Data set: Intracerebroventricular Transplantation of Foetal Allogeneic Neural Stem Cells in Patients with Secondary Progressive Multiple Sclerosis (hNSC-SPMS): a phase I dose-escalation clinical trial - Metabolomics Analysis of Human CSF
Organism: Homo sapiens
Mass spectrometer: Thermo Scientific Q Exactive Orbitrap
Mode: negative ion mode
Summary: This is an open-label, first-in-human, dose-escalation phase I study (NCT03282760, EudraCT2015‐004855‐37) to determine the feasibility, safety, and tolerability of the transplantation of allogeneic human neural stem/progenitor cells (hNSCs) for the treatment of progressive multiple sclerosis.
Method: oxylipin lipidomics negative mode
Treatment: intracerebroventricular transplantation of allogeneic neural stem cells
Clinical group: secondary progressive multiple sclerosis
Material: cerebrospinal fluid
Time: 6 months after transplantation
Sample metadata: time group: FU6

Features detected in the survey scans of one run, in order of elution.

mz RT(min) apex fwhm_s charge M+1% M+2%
271.2281 5.43 1.4e5 3 1 19 -
433.0113 5.44 2.1e5 4 1 34 19
649.0893 5.44 1.8e5 3 1 47 78
451.0229 5.44 1.4e5 4 1 36 24
493.0698 5.44 1.2e5 4 1 36 25
527.0564 5.44 6.1e4 4 1 28 -
591.0497 5.44 5.5e4 4 1 56 26
773.0956 5.44 4.6e4 3 1 71 49
653.0867 5.44 3.7e4 6 - - -
569.0673 5.44 3.5e4 3 1 47 -
676.1084 5.44 3.1e4 2 - - -
655.0685 5.44 2.7e4 7 1 49 -
595.1019 5.44 2.7e5 3 1 56 32
505.0511 5.44 6.4e4 4 1 47 -
659.4021 5.44 4.2e4 3 1 39 -
573.0902 5.44 3.8e4 2 1 40 60
369.3011 5.44 2.9e4 3 - - -
537.1143 5.44 2.6e4 4 - - -
654.4594 5.44 2.2e4 6 1 46 -
457.3175 5.45 4.3e4 3 - - -
141.0658 5.46 3.1e4 16 - - -
616.0746 5.46 2.0e4 4 - - -
227.2013 5.46 9.7e4 3 - - -
295.1894 5.46 4.9e4 3 - - -
541.1425 5.46 2.4e4 5 - - -
431.0328 5.47 1.8e5 4 1 37 22
613.0762 5.47 1.2e5 5 1 52 37
558.0606 5.47 3.0e4 2 - - -
490.9969 5.47 2.2e5 3 1 40 29
739.0879 5.47 1.9e5 2 1 66 40
717.1057 5.47 1.4e5 3 1 67 43
649.0360 5.47 1.2e5 2 1 56 29
734.0960 5.47 1.0e5 3 1 61 50
307.0472 5.47 5.0e4 3 - - -
146.9820 5.47 5.0e4 15 - - -
641.1076 5.47 4.5e4 3 - - -
642.1084 5.47 3.2e4 3 - - -
785.0923 5.47 3.2e4 3 1 57 52
643.1067 5.47 2.4e4 3 - - -
669.2757 5.47 2.4e4 2 - - -
185.0996 5.47 2.1e4 10 - - -
761.1326 5.48 6.5e4 2 1 71 -
159.0085 5.48 4.4e4 3 - - -
233.0281 5.48 4.1e4 3 - - -
672.9202 5.48 3.5e4 2 1 58 52
755.1328 5.48 3.5e4 3 1 54 43
601.3964 5.48 2.2e4 1 - - -
775.1850 5.48 2.1e4 2 - - -
721.1291 5.49 1.7e5 3 1 68 83
167.0438 5.49 2.5e4 7 - - -
748.1477 5.49 2.4e4 3 - - -
224.0322 5.50 1.0e5 3 - - -
568.3624 5.50 1.0e5 3 1 34 -
597.0805 5.50 6.8e4 3 1 36 -
498.0934 5.50 5.9e4 12 - - -
691.4280 5.50 4.4e4 5 1 56 -
685.4176 5.50 3.5e4 3 1 37 -
433.3322 5.50 2.8e4 2 - - -
269.0341 5.50 2.1e4 4 - - -
374.0632 5.51 6.4e4 5 - - -
732.0675 5.51 5.3e4 5 - - -
733.0658 5.51 4.1e4 5 1 52 -
289.9368 5.51 2.1e4 14 - - -
785.0547 5.51 2.0e4 3 1 58 90
327.2332 5.51 1.7e5 2 1 25 -
659.0273 5.51 1.0e5 3 - - -
660.0276 5.51 7.1e4 3 1 64 33
613.5419 5.51 3.9e4 2 1 29 -
557.4787 5.51 2.1e4 2 - - -
585.5104 5.52 5.8e4 3 1 40 -
749.0776 5.52 2.1e4 5 - - -
473.1597 5.52 2.0e4 2 - - -
323.2206 5.52 6.9e4 4 1 19 -
643.0860 5.52 3.3e4 3 1 64 -
429.1952 5.52 2.5e4 2 - - -
115.9194 5.53 2.3e5 4 - - -
297.2438 5.53 7.6e4 5 1 19 -
655.0686 5.53 5.9e4 2 - - -
717.4441 5.53 3.4e4 5 1 46 -
352.2860 5.53 2.9e4 2 - - -
657.0705 5.53 2.4e4 2 - - -
116.9196 5.53 2.4e4 4 - - -
583.0285 5.53 2.4e4 2 - - -
613.0762 5.54 1.7e5 2 1 53 35
649.0542 5.54 4.0e4 2 - - -
301.0233 5.54 3.1e5 3 - - -
282.9950 5.54 8.6e4 5 - - -
302.0224 5.54 4.5e4 3 - - -
659.0826 5.54 2.8e4 2 - - -
651.0516 5.54 2.5e4 2 - - -
216.1237 5.56 2.4e4 16 - - -
739.0876 5.56 1.7e5 2 1 58 48
785.0929 5.56 1.0e5 2 1 63 43
723.1280 5.56 8.5e4 2 1 48 -
649.0354 5.56 6.8e4 2 1 50 -
387.0976 5.56 6.4e4 4 1 31 -
223.3755 5.56 3.6e4 3 - - -
627.0560 5.56 3.3e4 3 - - -
775.1841 5.56 3.2e4 2 1 60 80
740.1219 5.56 3.1e4 2 1 61 -
